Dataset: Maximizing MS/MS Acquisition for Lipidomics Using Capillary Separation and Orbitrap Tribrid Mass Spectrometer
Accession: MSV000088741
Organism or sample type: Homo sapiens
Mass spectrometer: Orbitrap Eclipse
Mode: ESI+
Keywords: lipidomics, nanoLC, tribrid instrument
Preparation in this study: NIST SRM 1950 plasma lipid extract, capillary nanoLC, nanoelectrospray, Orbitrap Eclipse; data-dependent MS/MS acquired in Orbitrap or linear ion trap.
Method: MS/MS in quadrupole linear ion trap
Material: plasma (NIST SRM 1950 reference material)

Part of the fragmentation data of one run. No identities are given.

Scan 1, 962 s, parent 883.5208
<pre>
  110.948		330
  183.060		187
  201.120		1000
  255.172		279
  273.233		191
  313.213		400
  328.263		330
  401.186		822
  428.287		378
  473.327		272
</pre>

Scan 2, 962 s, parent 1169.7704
<pre>
  86.077		119
  104.041		231
  184.078		1000
  313.289		52
  459.220		135
  496.223		116
  496.591		77
  674.469		169
  674.794		138
  1169.768		50
</pre>

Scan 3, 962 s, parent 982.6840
<pre>
  85.992		135
  105.122		66
  184.106		917
  401.267		100
  478.257		289
  479.025		64
  479.335		109
  496.363		929
  497.370		1000
  651.289		57
</pre>

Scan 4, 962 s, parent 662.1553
<pre>
  81.041		256
  83.093		199
  97.088		47
  123.102		664
  141.176		197
  184.151		1000
  510.850		55
  537.913		54
  619.807		63
</pre>

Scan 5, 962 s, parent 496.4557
<pre>
  105.889		365
  125.910		80
  183.849		1000
  258.187		311
  419.409		158
  478.482		979
</pre>

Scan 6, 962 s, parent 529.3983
<pre>
  86.117		46
  104.131		667
  184.016		1000
  510.412		159
</pre>

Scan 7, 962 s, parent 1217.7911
<pre>
  104.109		282
  184.132		1000
  478.347		63
  496.449		265
  722.446		235
</pre>

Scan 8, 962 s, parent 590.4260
<pre>
  71.011		299
  88.977		872
  104.056		423
  121.040		312
  133.042		972
  165.006		372
  177.070		327
  184.072		1000
  247.138		397
  291.202		842
</pre>

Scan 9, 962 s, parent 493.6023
<pre>
  146.985		146
  307.064		122
  307.984		111
  347.352		110
  363.193		487
  364.146		1000
  419.225		161
  420.231		756
  475.441		53
  476.305		300
</pre>

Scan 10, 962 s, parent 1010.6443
<pre>
  85.988		266
  103.951		1000
  184.151		246
  293.221		278
  295.197		359
  457.275		407
  516.188		562
  627.281		255
  769.770		310
  883.182		332
</pre>

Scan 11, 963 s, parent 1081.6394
<pre>
  86.096		202
  104.094		1000
  459.343		104
  492.324		624
  493.208		720
  494.291		337
  518.389		223
  551.238		107
  552.443		302
  553.399		356
</pre>

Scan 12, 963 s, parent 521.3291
<pre>
  86.095		69
  104.096		741
  105.079		218
  184.045		1000
  185.065		260
  395.184		47
  462.285		147
  503.409		165
</pre>

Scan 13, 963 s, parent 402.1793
<pre>
  148.940		336
  223.061		419
  225.060		679
  226.953		904
  238.984		340
  240.941		378
  241.248		347
  283.087		479
  297.071		1000
  301.027		494
</pre>

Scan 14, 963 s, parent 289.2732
<pre>
  57.019		1000
  69.051		165
  71.039		598
  85.095		444
  95.074		133
  98.981		142
  107.137		149
  121.122		160
  135.096		153
  271.308		385
</pre>

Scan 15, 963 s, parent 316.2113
<pre>
  56.916		183
  71.023		146
  81.011		189
  83.088		152
  95.059		139
  97.055		134
  123.118		242
  159.092		133
  176.134		391
  216.207		1000
</pre>

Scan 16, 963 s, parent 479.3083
<pre>
  86.077		1000
  87.072		244
  124.985		141
  163.009		245
  184.058		140
  202.109		201
  284.928		130
  419.300		234
  420.344		976
  461.357		136
</pre>

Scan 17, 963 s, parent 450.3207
<pre>
  57.025		250
  71.011		730
  74.028		122
  80.988		65
  83.048		91
  88.051		142
  102.039		166
  141.095		1000
  148.963		154
  432.314		74
</pre>

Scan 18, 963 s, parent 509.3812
<pre>
  71.025		67
  104.041		73
  125.021		128
  162.971		259
  181.061		105
  184.094		763
  185.001		179
  272.220		52
  316.336		58
  452.365		1000
</pre>

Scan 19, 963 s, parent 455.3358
<pre>
  71.001		77
  87.009		109
  88.082		97
  104.079		82
  121.002		70
  184.124		143
  271.111		99
  291.326		73
  306.313		1000
  403.298		97
</pre>

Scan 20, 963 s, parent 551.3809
<pre>
  147.049		87
  492.411		1000
</pre>

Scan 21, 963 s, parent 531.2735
<pre>
  184.175		1000
  185.052		461
  186.037		313
  513.476		291
</pre>

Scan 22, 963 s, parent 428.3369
<pre>
  56.933		169
  71.026		244
  121.077		260
  139.132		292
  165.089		192
  185.144		294
  186.149		188
  203.127		1000
  204.106		611
  271.110		328
</pre>

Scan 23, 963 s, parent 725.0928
<pre>
  84.039		167
  87.058		1000
  102.121		267
  123.118		171
  184.214		490
  202.127		228
  216.168		243
  285.155		145
  476.304		236
  646.982		143
</pre>

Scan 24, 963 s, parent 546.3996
<pre>
  86.107		84
  89.008		62
  105.145		57
  133.054		71
  184.062		1000
  291.290		55
  487.251		197
  528.367		151
</pre>

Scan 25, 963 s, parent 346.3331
<pre>
  56.953		1000
  69.062		845
  81.041		826
  83.047		780
  95.054		816
  96.038		704
  97.053		973
  121.121		736
  122.074		622
  135.100		607
</pre>

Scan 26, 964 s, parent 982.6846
<pre>
  104.088		242
  110.975		204
  128.936		174
  201.010		1000
  202.132		255
  255.184		311
  313.247		296
  401.213		353
  402.326		336
  497.371		193
</pre>

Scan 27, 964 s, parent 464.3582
<pre>
  88.104		104
  171.100		1000
  360.998		202
  431.015		52
</pre>

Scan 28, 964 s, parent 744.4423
<pre>
  86.031		198
  87.022		144
  89.126		143
  133.071		114
  146.880		130
  155.124		108
  184.068		1000
  259.188		123
  329.005		165
  561.385		272
</pre>

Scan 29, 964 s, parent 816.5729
<pre>
  104.097		1000
  105.122		204
  123.060		174
  183.902		936
  320.139		227
  492.222		937
  493.159		514
  493.510		155
  551.420		534
  552.377		399
</pre>

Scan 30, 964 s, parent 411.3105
<pre>
  57.054		382
  71.014		446
  85.107		341
  89.048		353
  121.085		583
  123.074		289
  133.018		880
  165.129		537
  327.116		1000
  369.188		652
</pre>

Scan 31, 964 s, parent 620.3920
<pre>
  104.053		66
  184.053		1000
  185.105		213
  565.202		65
</pre>

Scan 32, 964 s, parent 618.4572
<pre>
  88.090		1000
  88.995		564
  104.041		398
  121.069		238
  133.021		545
  142.088		330
  142.929		234
  177.076		223
  319.224		285
  491.286		303
</pre>

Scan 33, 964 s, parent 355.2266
<pre>
  56.992		106
  71.072		53
  73.062		628
  91.048		509
  95.132		60
  133.146		148
  269.112		181
  285.010		1000
  299.083		56
  337.210		71
</pre>

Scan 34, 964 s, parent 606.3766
<pre>
  85.989		54
  104.061		275
  184.038		1000
  504.204		45
</pre>

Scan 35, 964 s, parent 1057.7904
<pre>
  105.071		43
  258.257		67
  452.510		43
  511.620		686
  528.628		56
  529.278		1000
  529.768		941
  543.455		52
</pre>

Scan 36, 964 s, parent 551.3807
<pre>
  104.093		545
  105.086		145
  146.957		71
  492.436		139
  493.361		1000
</pre>

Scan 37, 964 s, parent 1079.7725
<pre>
  146.962		47
  492.374		1000
  551.447		429
</pre>

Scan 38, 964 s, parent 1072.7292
<pre>
  86.109		113
  104.088		1000
  146.997		117
  184.068		47
  339.378		69
  485.279		841
  492.397		868
  544.382		392
  551.366		370
</pre>

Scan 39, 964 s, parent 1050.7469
<pre>
  104.124		813
  105.112		147
  184.086		1000
  184.977		219
  522.440		187
  523.415		250
  524.380		205
  529.437		205
  530.438		298
  531.414		201
</pre>

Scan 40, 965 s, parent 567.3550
<pre>
  86.065		163
  104.028		1000
  508.314		571
</pre>

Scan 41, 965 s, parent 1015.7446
<pre>
  104.111		836
  184.068		763
  459.240		125
  460.402		143
  496.330		150
  511.371		231
  520.235		106
  520.610		88
  529.387		1000
  529.803		81
</pre>

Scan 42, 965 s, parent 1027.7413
<pre>
  184.054		1000
  185.120		268
  186.117		168
  496.401		140
  497.446		307
  498.398		289
  529.404		129
  530.400		285
  531.388		286
  532.423		203
</pre>

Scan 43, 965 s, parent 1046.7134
<pre>
  105.144		245
  184.105		1000
  459.237		417
  461.271		284
  492.335		412
  493.314		562
  494.337		288
  519.408		241
  520.345		655
  529.429		390
</pre>

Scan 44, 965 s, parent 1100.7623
<pre>
  86.085		76
  104.144		818
  124.906		53
  184.047		1000
  346.262		43
  511.320		133
  529.453		536
  554.341		90
  572.487		559
</pre>

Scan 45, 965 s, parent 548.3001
<pre>
  86.084		51
  104.066		286
  119.106		315
  133.058		62
  184.058		1000
  511.431		77
</pre>

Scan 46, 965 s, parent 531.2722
<pre>
  105.145		581
  106.145		206
  119.134		87
  184.156		1000
  185.103		596
  186.067		716
  187.082		151
  514.490		378
</pre>

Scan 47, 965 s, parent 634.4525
<pre>
  89.053		493
  121.074		698
  124.966		419
  133.092		403
  168.943		392
  184.058		1000
  291.256		464
  395.214		862
  396.220		892
  522.307		406
</pre>

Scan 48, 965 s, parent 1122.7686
<pre>
  86.082		82
  104.098		283
  184.046		1000
  492.250		79
  511.594		40
  529.434		253
  535.261		55
  594.460		216
</pre>

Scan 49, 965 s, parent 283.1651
<pre>
  54.946		114
  56.921		44
  142.061		1000
</pre>

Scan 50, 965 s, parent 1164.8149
<pre>
  86.031		59
  104.069		175
  184.021		1000
  492.346		49
  511.382		44
  529.402		172
  636.456		184
</pre>

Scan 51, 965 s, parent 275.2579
<pre>
  57.025		655
  71.075		408
  81.006		323
  89.039		294
  105.019		1000
  123.130		284
  149.051		355
  197.043		564
  201.066		383
  257.211		824
</pre>

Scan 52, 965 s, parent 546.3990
<pre>
  86.080		97
  104.079		843
  105.125		171
  146.896		86
  184.047		347
  340.307		59
  485.317		128
  486.313		1000
  527.347		63
</pre>

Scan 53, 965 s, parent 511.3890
<pre>
  87.067		344
  89.074		202
  104.080		295
  124.948		187
  133.088		199
  162.970		258
  184.098		532
  327.218		113
  452.404		151
  453.386		1000
</pre>

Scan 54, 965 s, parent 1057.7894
<pre>
  184.122		1000
  185.016		207
  186.058		69
  511.472		102
  512.468		164
  513.461		107
  529.489		417
  530.434		637
  531.436		457
</pre>

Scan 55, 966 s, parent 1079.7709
<pre>
  86.067		122
  146.979		103
  346.422		66
  492.380		770
  493.348		1000
  494.375		573
  551.380		248
  552.359		344
  553.376		295
</pre>

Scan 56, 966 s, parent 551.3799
<pre>
  86.054		92
  104.130		479
  146.972		56
  184.021		1000
  221.089		77
  225.012		60
  239.021		110
  345.390		46
  491.383		786
</pre>

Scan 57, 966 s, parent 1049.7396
<pre>
  86.115		76
  104.074		828
  184.004		1000
  504.410		124
  510.439		134
  522.476		496
  528.421		554
  529.351		41
</pre>

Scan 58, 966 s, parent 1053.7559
<pre>
  105.051		215
  184.058		1000
  185.078		293
  186.071		144
  523.376		261
  524.349		266
  525.328		136
  529.473		129
  530.479		229
  531.459		264
</pre>

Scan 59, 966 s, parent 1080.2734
<pre>
  86.107		76
  104.058		772
  105.015		65
  147.037		77
  184.051		57
  346.359		87
  492.299		1000
  493.300		293
  551.323		335
  552.484		98
</pre>

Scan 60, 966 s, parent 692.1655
<pre>
  69.023		40
  98.083		75
  112.113		179
  126.091		113
  135.137		42
  151.105		102
  168.159		1000
  170.157		223
  196.070		387
  214.130		778
</pre>
